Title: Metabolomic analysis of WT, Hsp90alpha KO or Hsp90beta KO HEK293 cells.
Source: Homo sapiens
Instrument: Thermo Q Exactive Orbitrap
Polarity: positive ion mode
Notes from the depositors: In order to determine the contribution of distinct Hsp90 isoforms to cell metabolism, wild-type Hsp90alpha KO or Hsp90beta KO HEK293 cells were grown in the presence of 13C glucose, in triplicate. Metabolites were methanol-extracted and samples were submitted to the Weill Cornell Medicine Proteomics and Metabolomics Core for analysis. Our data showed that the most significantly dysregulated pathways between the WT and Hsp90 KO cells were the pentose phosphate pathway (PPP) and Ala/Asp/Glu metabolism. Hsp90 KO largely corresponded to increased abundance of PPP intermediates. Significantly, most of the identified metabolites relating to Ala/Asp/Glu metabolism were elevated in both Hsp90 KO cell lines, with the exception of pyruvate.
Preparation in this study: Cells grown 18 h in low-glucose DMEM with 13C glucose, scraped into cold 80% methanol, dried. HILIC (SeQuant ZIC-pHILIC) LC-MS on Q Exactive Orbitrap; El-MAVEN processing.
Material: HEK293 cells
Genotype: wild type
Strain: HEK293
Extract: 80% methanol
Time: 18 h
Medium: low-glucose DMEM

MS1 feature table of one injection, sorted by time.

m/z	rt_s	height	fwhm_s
248.067	708	5.5e4	7
516.162	708	5.0e4	10
284.085	708	4.5e4	7
227.060	708	4.2e4	29
461.136	708	4.1e4	6
223.059	709	9.4e4	8
282.034	709	6.2e4	7
247.166	709	5.3e4	18
142.086	709	4.1e4	29
182.032	709	3.1e4	25
175.119	711	8.8e4	23
434.161	711	7.7e4	8
530.158	711	7.4e4	10
467.124	711	6.8e4	6
198.013	711	6.7e4	8
420.056	711	6.5e4	14
89.115	711	4.0e4	39
302.048	711	3.9e4	7
169.133	711	3.8e4	19
191.128	711	3.2e4	26
276.155	712	2.4e5	18
224.073	712	2.4e5	11
295.150	712	1.4e5	35
409.048	712	1.1e5	6
206.077	712	9.8e4	39
88.021	712	9.2e4	11
140.011	712	6.7e4	11
175.054	712	6.4e4	10
398.098	712	5.6e4	6
172.152	712	5.5e4	359
236.113	712	5.4e4	18
193.057	712	4.8e4	8
287.146	712	4.8e4	6
541.108	712	4.7e4	6
259.092	712	4.4e4	8
234.133	712	3.6e4	22
144.102	712	3.1e4	10
94.065	712	3.0e4	11
173.021	713	3.2e5	11
301.170	713	2.5e5	38
456.092	713	2.2e5	7
320.021	713	1.3e5	14
450.105	713	7.5e4	8
278.994	713	5.3e4	11
206.085	713	5.2e4	23
650.103	713	4.5e4	5
229.227	713	4.3e4	38
165.066	713	3.0e4	17
242.077	714	2.7e5	13
342.188	714	1.5e5	11
255.064	714	1.2e5	13
730.162	714	8.9e4	11
194.117	714	8.0e4	368
322.016	714	6.6e4	10
353.062	714	6.0e4	10
265.043	714	4.9e4	11
136.048	714	4.6e4	36
126.091	714	4.1e4	37
169.079	714	3.4e4	12
161.092	714	2.8e4	11
187.071	715	1.8e5	10
297.175	715	1.3e5	13
387.066	715	1.2e5	8
606.144	715	8.3e4	13
384.056	715	6.7e4	10
133.105	715	6.4e4	26
305.090	715	4.9e4	10
158.096	715	4.8e4	36
228.097	715	4.3e4	10
126.128	715	4.0e4	357
260.812	715	4.0e4	5
856.181	717	2.4e5	7
184.066	717	2.2e5	13
656.096	717	2.1e5	11
867.131	717	1.3e5	8
750.663	717	9.5e4	5
359.096	717	9.3e4	8
261.119	717	8.7e4	12
186.034	717	6.7e4	29
156.102	717	5.5e4	25
861.655	717	4.5e4	6
745.147	718	2.2e5	7
216.014	718	2.0e5	26
850.666	718	1.8e5	8
956.183	718	1.8e5	7
194.085	718	1.6e5	17
639.630	718	1.1e5	7
687.199	718	1.0e5	10
223.092	718	7.1e4	18
314.182	718	6.5e4	16
291.155	718	6.0e4	12
234.098	718	5.5e4	105
526.221	718	5.3e4	11
681.178	718	4.4e4	11
93.903	718	3.1e4	6
257.042	719	1.6e5	13
845.651	719	1.3e5	5
956.684	719	9.3e4	8
750.623	719	8.3e4	7
246.909	719	7.8e4	16
